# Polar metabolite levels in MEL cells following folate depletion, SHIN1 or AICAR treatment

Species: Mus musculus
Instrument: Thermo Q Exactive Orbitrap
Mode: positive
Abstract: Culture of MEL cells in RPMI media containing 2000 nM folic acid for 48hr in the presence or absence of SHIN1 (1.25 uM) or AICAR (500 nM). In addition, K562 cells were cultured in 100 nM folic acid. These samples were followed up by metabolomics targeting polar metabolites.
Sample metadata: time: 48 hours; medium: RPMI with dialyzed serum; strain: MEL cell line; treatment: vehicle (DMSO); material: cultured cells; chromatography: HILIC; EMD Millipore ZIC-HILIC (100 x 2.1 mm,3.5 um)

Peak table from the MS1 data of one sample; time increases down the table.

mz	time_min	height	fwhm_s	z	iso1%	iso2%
263.050	6.66	3.2e5	11	-	-	-
158.154	6.69	8.7e5	35	1	12	-
146.981	6.69	2.6e5	93	-	-	-
224.113	6.71	2.1e6	16	1	8	8
213.099	6.71	1.3e6	103	-	-	-
246.095	6.71	5.5e5	15	-	-	-
170.093	6.71	5.4e5	25	-	-	-
218.103	6.71	3.3e5	36	-	-	-
174.088	6.71	2.9e5	26	-	-	-
167.045	6.71	2.6e5	22	-	-	-
232.108	6.74	4.3e5	16	-	-	-
177.087	6.76	6.3e5	19	-	-	-
247.129	6.79	1.2e6	16	1	12	-
152.057	6.79	2.7e5	15	-	-	-
161.092	6.81	9.9e5	26	-	-	-
209.004	6.81	2.5e5	45	-	-	-
214.091	6.83	9.0e5	105	-	-	-
191.103	6.83	7.1e5	57	-	-	-
305.135	6.86	1.0e6	29	1	13	-
205.082	6.86	9.8e5	18	-	-	-
201.051	6.86	9.5e5	44	-	-	-
318.130	6.86	6.8e5	20	1	13	-
214.032	6.86	2.8e5	34	-	-	-
134.081	6.86	2.6e5	18	-	-	-
324.140	6.86	2.4e5	16	-	-	-
180.051	6.88	4.5e5	15	-	-	-
153.027	6.88	4.5e5	12	-	-	-
227.064	6.88	3.1e5	15	-	-	-
131.045	6.88	2.8e5	16	-	-	-
114.128	6.88	2.4e5	76	-	-	-
164.056	6.91	5.2e5	17	-	-	-
202.083	6.93	1.1e6	17	1	7	-
199.083	6.93	6.9e5	16	-	-	-
186.037	6.93	3.7e5	14	-	-	-
337.077	6.93	2.7e5	33	1	7	-
329.096	6.96	1.6e6	23	-	-	-
172.108	6.96	1.3e6	21	1	7	-
213.135	6.96	3.1e5	36	-	-	-
224.064	6.96	3.0e5	16	-	-	-
230.187	6.98	3.3e5	10	-	-	-
367.086	7.01	1.4e6	11	1	13	4
125.035	7.01	1.3e6	14	-	-	-
211.012	7.01	1.1e6	18	-	-	-
190.083	7.01	9.7e5	14	-	-	-
234.077	7.01	8.2e5	42	-	-	-
186.096	7.01	7.3e5	33	-	-	-
276.119	7.01	4.9e5	13	-	-	-
150.076	7.01	3.1e5	24	-	-	-
291.130	7.01	2.6e5	13	-	-	-
240.109	7.03	9.4e5	23	1	12	-
198.124	7.03	4.8e5	21	-	-	-
129.102	7.03	4.1e5	14	-	-	-
136.061	7.07	1.0e6	14	-	-	-
283.213	7.09	2.6e5	11	-	-	-
118.050	7.11	1.4e6	16	-	-	-
240.034	7.11	6.3e5	15	-	-	-
260.124	7.11	6.2e5	21	-	-	-
296.149	7.11	4.3e5	11	-	-	-
158.043	7.11	3.8e5	14	-	-	-
271.128	7.11	3.6e5	12	-	-	-
262.092	7.11	3.4e5	31	1	15	-
214.635	7.11	2.4e5	12	-	-	-
168.069	7.15	1.6e6	25	-	-	-
124.087	7.15	6.1e5	14	-	-	-
168.077	7.15	4.8e5	14	-	-	-
158.165	7.15	3.4e5	57	-	-	-
286.661	7.15	3.0e5	9	2	26	-
361.125	7.15	2.8e5	17	1	6	-
219.098	7.18	1.2e6	14	-	-	-
181.029	7.18	8.5e5	26	-	-	-
124.025	7.18	6.0e5	35	-	-	-
129.139	7.18	5.2e5	21	-	-	-
206.078	7.18	2.9e5	26	-	-	-
198.088	7.18	2.7e5	18	-	-	-
239.106	7.22	1.2e6	11	-	-	-
140.002	7.22	6.0e5	28	-	-	-
291.071	7.22	5.2e5	13	-	-	-
142.035	7.22	4.5e5	37	-	-	-
446.134	7.22	4.0e5	7	1	26	-
183.029	7.22	3.2e5	12	-	-	-
284.077	7.24	1.6e6	9	-	-	-
354.170	7.24	3.3e5	10	-	-	-
242.114	7.26	1.3e6	9	-	-	-
331.064	7.26	1.3e6	9	1	12	-
310.113	7.26	1.1e6	10	1	11	14
283.132	7.26	8.0e5	25	1	30	-
293.075	7.26	7.8e5	7	-	-	-
245.077	7.26	6.8e5	14	-	-	-
170.093	7.26	6.4e5	16	-	-	-
123.097	7.26	6.2e5	16	-	-	-
233.077	7.26	5.7e5	9	-	-	-
213.087	7.26	5.6e5	18	-	-	-
188.056	7.26	5.2e5	11	-	-	-
268.103	7.26	5.0e5	15	-	-	-
371.193	7.26	4.5e5	7	-	-	-
298.113	7.26	3.9e5	9	-	-	-
359.059	7.26	3.5e5	5	-	-	-
275.124	7.26	3.5e5	11	-	-	-
134.045	7.26	3.4e5	14	-	-	-
327.167	7.26	3.3e5	6	-	-	-
234.109	7.26	3.2e5	14	-	-	-
274.054	7.26	3.1e5	6	-	-	-
345.093	7.26	3.1e5	9	-	-	-
296.098	7.26	3.1e5	10	-	-	-
248.113	7.26	3.0e5	24	-	-	-
488.145	7.26	2.9e5	9	1	41	-
273.072	7.26	2.9e5	11	-	-	-
367.198	7.26	2.9e5	8	-	-	-
283.054	7.26	2.7e5	9	-	-	-
428.140	7.26	2.7e5	9	-	-	-
411.125	7.26	2.7e5	8	-	-	-
319.077	7.26	2.5e5	10	-	-	-
263.104	7.26	2.4e5	10	-	-	-
308.098	7.26	2.4e5	11	-	-	-
352.124	7.28	1.4e6	8	1	14	-
289.103	7.28	1.1e6	9	1	17	-
333.093	7.28	7.7e5	9	1	15	-
319.114	7.28	7.4e5	10	-	-	-
252.072	7.28	6.0e5	8	-	-	-
305.098	7.28	5.4e5	9	-	-	-
304.151	7.28	5.1e5	8	1	4	-
277.103	7.28	4.3e5	10	-	-	-
261.145	7.28	4.1e5	6	-	-	-
291.082	7.28	3.9e5	10	-	-	-
316.103	7.28	3.7e5	8	-	-	-
324.093	7.28	3.6e5	10	-	-	-
374.106	7.28	3.5e5	7	-	-	-
320.145	7.28	3.5e5	9	-	-	-
338.108	7.28	2.9e5	7	-	-	-
424.109	7.28	2.4e5	10	-	-	-
228.098	7.30	2.1e6	9	-	-	-
190.108	7.30	2.0e6	11	-	-	-
214.083	7.30	1.8e6	9	-	-	-
143.034	7.30	1.5e6	9	-	-	-
139.050	7.30	1.5e6	9	-	-	-
186.040	7.30	1.4e6	9	-	-	-
211.022	7.30	1.4e6	11	-	-	-
187.108	7.30	1.2e6	11	-	-	-
205.082	7.30	1.1e6	11	-	-	-
194.049	7.30	1.0e6	11	-	-	-
297.093	7.30	9.9e5	7	1	13	-
171.040	7.30	9.7e5	11	-	-	-
172.024	7.30	9.7e5	9	-	-	-
234.061	7.30	8.4e5	9	-	-	-
158.045	7.30	7.9e5	14	-	-	-
424.145	7.30	7.2e5	10	-	-	-
247.043	7.30	6.8e5	9	-	-	-
376.135	7.30	5.5e5	9	1	30	-
266.087	7.30	5.3e5	9	-	-	-
257.077	7.30	4.5e5	9	-	-	-
301.128	7.30	4.3e5	7	-	-	-
335.108	7.30	4.3e5	7	-	-	-
467.188	7.30	4.3e5	9	1	25	-
346.077	7.30	4.2e5	10	-	-	-
243.098	7.30	4.2e5	14	-	-	-
164.056	7.30	4.2e5	9	-	-	-
109.040	7.30	4.1e5	9	-	-	-
221.077	7.30	4.1e5	9	-	-	-
250.092	7.30	4.0e5	7	-	-	-
334.114	7.30	3.9e5	7	-	-	-
233.003	7.30	3.8e5	11	-	-	-
367.135	7.30	3.7e5	9	-	-	-
307.077	7.30	3.6e5	9	-	-	-
288.071	7.30	3.3e5	9	-	-	-
276.072	7.30	2.7e5	11	-	-	-
301.103	7.30	2.7e5	8	-	-	-
362.072	7.30	2.7e5	7	-	-	-
214.071	7.30	2.6e5	11	-	-	-
147.077	7.30	2.5e5	18	-	-	-
272.124	7.30	2.5e5	11	-	-	-
278.087	7.30	2.4e5	7	-	-	-
289.067	7.32	3.1e5	9	-	-	-
293.098	7.34	2.1e6	8	1	15	-
244.094	7.34	1.7e6	11	-	-	-
143.045	7.34	1.5e6	16	-	-	-
116.104	7.34	1.4e6	9	-	-	-
117.018	7.34	1.3e6	11	-	-	-
294.082	7.34	1.0e6	8	1	10	-
116.078	7.34	9.4e5	18	-	-	-
205.065	7.34	9.2e5	16	-	-	-
116.036	7.34	7.0e5	9	-	-	-
287.088	7.34	6.1e5	10	-	-	-
315.082	7.34	5.7e5	8	1	18	-
111.019	7.34	5.4e5	9	-	-	-
206.066	7.34	5.3e5	9	-	-	-
208.082	7.34	4.9e5	14	-	-	-
286.104	7.34	4.5e5	10	-	-	-
220.046	7.34	4.3e5	11	-	-	-
132.029	7.34	4.2e5	11	-	-	-
185.080	7.34	4.1e5	9	-	-	-
256.093	7.34	3.5e5	8	-	-	-
290.135	7.34	3.3e5	10	-	-	-
262.056	7.34	3.0e5	9	-	-	-
170.045	7.34	3.0e5	14	-	-	-
264.072	7.34	2.7e5	8	-	-	-
282.082	7.34	2.7e5	8	-	-	-
302.087	7.34	2.6e5	14	-	-	-
242.125	7.34	2.5e5	9	-	-	-
191.067	7.34	2.5e5	18	-	-	-
259.056	7.34	2.5e5	7	-	-	-
374.119	7.34	2.4e5	10	-	-	-
316.067	7.34	2.4e5	8	-	-	-
306.082	7.36	1.8e6	9	1	18	-
116.038	7.37	1.6e6	16	-	-	-
421.146	7.37	8.4e5	8	1	18	-
331.077	7.37	8.0e5	11	1	18	-
354.203	7.37	6.1e5	23	-	-	-
122.080	7.37	5.3e5	11	-	-	-
121.088	7.37	5.2e5	16	-	-	-
328.065	7.37	3.4e5	8	-	-	-
257.149	7.37	3.3e5	21	-	-	-
329.061	7.37	2.7e5	10	-	-	-
359.072	7.37	2.6e5	14	-	-	-
156.029	7.37	2.6e5	9	-	-	-
446.141	7.39	5.7e5	9	1	25	-
231.134	7.41	1.8e6	14	-	-	-
161.056	7.41	1.0e6	11	-	-	-
71.069	7.41	7.9e5	18	-	-	-
276.119	7.41	5.6e5	8	-	-	-
348.104	7.41	4.9e5	11	1	18	-
221.999	7.41	4.2e5	11	-	-	-
241.117	7.41	4.2e5	18	-	-	-
285.072	7.41	3.5e5	19	-	-	-
138.053	7.41	3.3e5	14	-	-	-
100.039	7.41	3.0e5	11	-	-	-
372.056	7.41	2.7e5	8	-	-	-
390.067	7.43	4.2e5	13	-	-	-
194.103	7.45	9.1e5	16	-	-	-
327.159	7.45	8.0e5	18	-	-	-
116.079	7.45	7.2e5	14	-	-	-
298.128	7.45	6.2e5	9	-	-	-
122.089	7.45	5.8e5	11	-	-	-
237.148	7.45	3.1e5	11	-	-	-
290.111	7.45	2.7e5	8	-	-	-
288.119	7.49	9.6e5	29	1	11	-
116.084	7.49	6.0e5	14	-	-	-
134.081	7.49	4.0e5	14	-	-	-
157.097	7.49	3.9e5	21	-	-	-
146.981	7.49	2.6e5	34	-	-	-
469.167	7.49	2.5e5	21	-	-	-
337.161	7.51	9.3e5	23	1	17	-
189.124	7.53	8.2e5	14	-	-	-
202.083	7.53	7.6e5	16	-	-	-
217.119	7.53	4.0e5	27	-	-	-
269.075	7.55	8.3e5	11	-	-	-
378.140	7.57	2.0e6	10	1	19	-
74.097	7.57	1.9e6	18	-	-	-
130.068	7.57	1.2e6	9	-	-	-
203.067	7.57	8.4e5	16	-	-	-
786.165	7.57	7.3e5	16	-	-	-
366.096	7.57	6.0e5	13	1	15	-
248.090	7.57	3.5e5	14	-	-	-
143.082	7.60	1.4e6	18	-	-	-
113.035	7.60	1.3e6	11	-	-	-
184.061	7.60	5.2e5	18	-	-	-
343.234	7.60	3.8e5	15	-	-	-
95.024	7.60	3.4e5	11	-	-	-
237.027	7.60	2.7e5	11	-	-	-
247.079	7.60	2.6e5	14	-	-	-
115.039	7.60	2.6e5	16	-	-	-
191.106	7.64	2.2e6	14	-	-	-
123.044	7.64	1.9e6	14	-	-	-
245.066	7.64	1.3e6	21	-	-	-
187.072	7.64	1.3e6	16	-	-	-
229.082	7.64	1.1e6	18	-	-	-
127.076	7.64	1.0e6	14	-	-	-
156.074	7.64	1.0e6	14	-	-	-
119.049	7.64	9.8e5	11	-	-	-
147.044	7.64	9.5e5	14	-	-	-
150.076	7.64	9.0e5	21	-	-	-
169.061	7.64	6.8e5	18	-	-	-
322.077	7.64	6.6e5	30	1	10	-
323.109	7.64	6.6e5	11	1	5	-
132.066	7.64	6.2e5	23	-	-	-
301.055	7.64	5.1e5	11	1	5	-
229.155	7.64	4.7e5	16	-	-	-
454.178	7.64	4.6e5	8	1	7	-
173.082	7.64	4.5e5	14	-	-	-
211.072	7.64	3.3e5	14	-	-	-
285.058	7.64	3.3e5	17	-	-	-
444.151	7.64	3.2e5	9	1	12	-
144.096	7.64	2.9e5	14	-	-	-
194.113	7.64	2.9e5	9	-	-	-
413.199	7.64	2.4e5	10	-	-	-
126.055	7.64	2.4e5	37	-	-	-
124.025	7.64	2.4e5	14	-	-	-
389.119	7.68	1.6e6	9	1	20	-
235.039	7.68	1.5e6	11	-	-	-
175.072	7.68	1.0e6	18	-	-	-
268.085	7.68	8.0e5	11	1	11	-
331.077	7.68	6.2e5	14	1	17	-
150.998	7.68	4.2e5	16	-	-	-
522.179	7.68	3.2e5	7	-	-	-
786.601	7.68	3.1e5	80	1	47	-
210.097	7.68	2.8e5	14	-	-	-
254.033	7.70	4.1e5	10	-	-	-
238.073	7.72	1.8e6	14	-	-	-
146.081	7.72	5.5e5	16	-	-	-
237.077	7.72	4.1e5	14	-	-	-
243.028	7.72	3.6e5	14	-	-	-
255.017	7.72	3.1e5	11	-	-	-
170.081	7.72	3.0e5	16	-	-	-
209.012	7.72	2.9e5	9	-	-	-
276.057	7.72	2.9e5	9	-	-	-
163.006	7.72	2.6e5	9	-	-	-
235.030	7.72	2.5e5	9	-	-	-
272.043	7.72	2.5e5	11	-	-	-
404.149	7.74	3.1e5	15	-	-	-
144.029	7.76	1.9e6	18	-	-	-
328.124	7.76	1.3e6	11	1	10	-
336.093	7.76	1.2e6	22	1	13	-
153.066	7.76	1.0e6	18	-	-	-
246.001	7.76	8.8e5	16	-	-	-
327.104	7.76	6.0e5	13	-	-	-
162.040	7.76	6.0e5	18	-	-	-
311.109	7.76	5.5e5	13	1	3	-
119.034	7.76	4.8e5	18	-	-	-
377.089	7.76	4.8e5	25	-	-	-
316.066	7.76	4.4e5	17	1	6	-
422.160	7.76	3.7e5	29	-	-	-
188.092	7.76	3.7e5	16	-	-	-
214.083	7.76	3.3e5	18	-	-	-
160.097	7.76	2.8e5	11	-	-	-
130.159	7.76	2.4e5	62	-	-	-
344.059	7.76	2.4e5	27	-	-	-
201.051	7.76	2.4e5	18	-	-	-
374.070	7.77	7.5e5	14	1	13	-
362.072	7.77	2.9e5	11	-	-	-
106.086	7.79	1.6e6	16	-	-	-
234.097	7.79	9.6e5	16	-	-	-
233.113	7.79	4.7e5	23	-	-	-
330.093	7.79	4.7e5	15	1	8	5
407.094	7.79	3.0e5	13	-	-	-
137.071	7.79	2.9e5	23	-	-	-
203.122	7.79	2.6e5	27	-	-	-
216.098	7.79	2.5e5	25	-	-	-
292.103	7.79	2.3e5	34	-	-	-
296.098	7.81	1.0e6	14	1	15	8
252.072	7.83	1.6e6	13	1	9	6
369.114	7.83	1.5e6	15	-	-	-
294.082	7.83	1.5e6	13	-	-	-
200.103	7.83	1.2e6	23	-	-	-
298.056	7.83	8.7e5	13	1	12	-
266.087	7.83	8.5e5	11	1	11	-
232.129	7.83	7.7e5	18	-	-	-
201.040	7.83	7.3e5	16	-	-	-
191.103	7.83	6.1e5	23	-	-	-
279.159	7.83	4.4e5	53	-	-	-
218.066	7.83	3.9e5	32	-	-	-
231.050	7.83	3.5e5	14	-	-	-
243.061	7.83	3.0e5	14	-	-	-
392.059	7.83	2.9e5	39	-	-	-
138.055	7.83	2.9e5	43	-	-	-
232.093	7.83	2.7e5	30	-	-	-
296.073	7.83	2.5e5	24	-	-	-
222.043	7.87	6.9e5	27	-	-	-
235.045	7.87	4.2e5	14	-	-	-
246.109	7.87	4.1e5	21	-	-	-
235.129	7.87	4.1e5	16	-	-	-
267.038	7.87	3.8e5	10	-	-	-
354.044	7.87	3.4e5	27	1	31	-
218.114	7.87	2.8e5	25	-	-	-
279.059	7.87	2.8e5	7	-	-	-
208.093	7.87	2.7e5	16	-	-	-
271.043	7.87	2.6e5	11	-	-	-
390.067	7.87	2.5e5	16	1	30	-
332.061	7.89	9.3e5	23	-	-	-
349.088	7.91	2.0e6	22	1	15	4
123.041	7.91	7.0e5	34	-	-	-
90.032	7.91	6.5e5	16	-	-	-
236.014	7.91	6.0e5	18	-	-	-
276.196	7.91	5.7e5	55	-	-	-
186.160	7.91	4.7e5	25	-	-	-
204.098	7.91	4.2e5	16	-	-	-
119.082	7.91	3.5e5	48	-	-	-
148.043	7.91	2.8e5	11	-	-	-
282.147	7.91	2.5e5	10	-	-	-
146.165	7.95	1.9e6	23	1	8	-
201.087	7.95	1.1e6	18	-	-	-
111.017	7.95	6.8e5	16	-	-	-
239.077	7.95	3.5e5	23	-	-	-
192.098	7.95	3.3e5	16	-	-	-
159.040	7.95	2.8e5	18	-	-	-
129.139	7.95	2.4e5	18	-	-	-
295.088	7.96	2.5e5	15	-	-	-
202.071	7.98	7.9e5	18	-	-	-
255.098	7.98	3.9e5	10	-	-	-
371.113	7.98	3.5e5	10	-	-	-
89.037	7.98	3.3e5	18	-	-	-
417.210	7.98	3.1e5	9	1	8	-
183.077	7.98	2.6e5	37	-	-	-
158.165	7.98	2.5e5	34	-	-	-
266.070	8.02	2.1e6	10	1	10	5
261.083	8.02	1.4e6	9	1	7	-
230.114	8.02	8.2e5	21	-	-	-
186.076	8.02	7.8e5	41	-	-	-
246.097	8.02	6.9e5	14	-	-	-
269.077	8.02	5.2e5	17	-	-	-
234.109	8.02	2.8e5	25	-	-	-
385.129	8.04	1.5e6	11	1	18	3
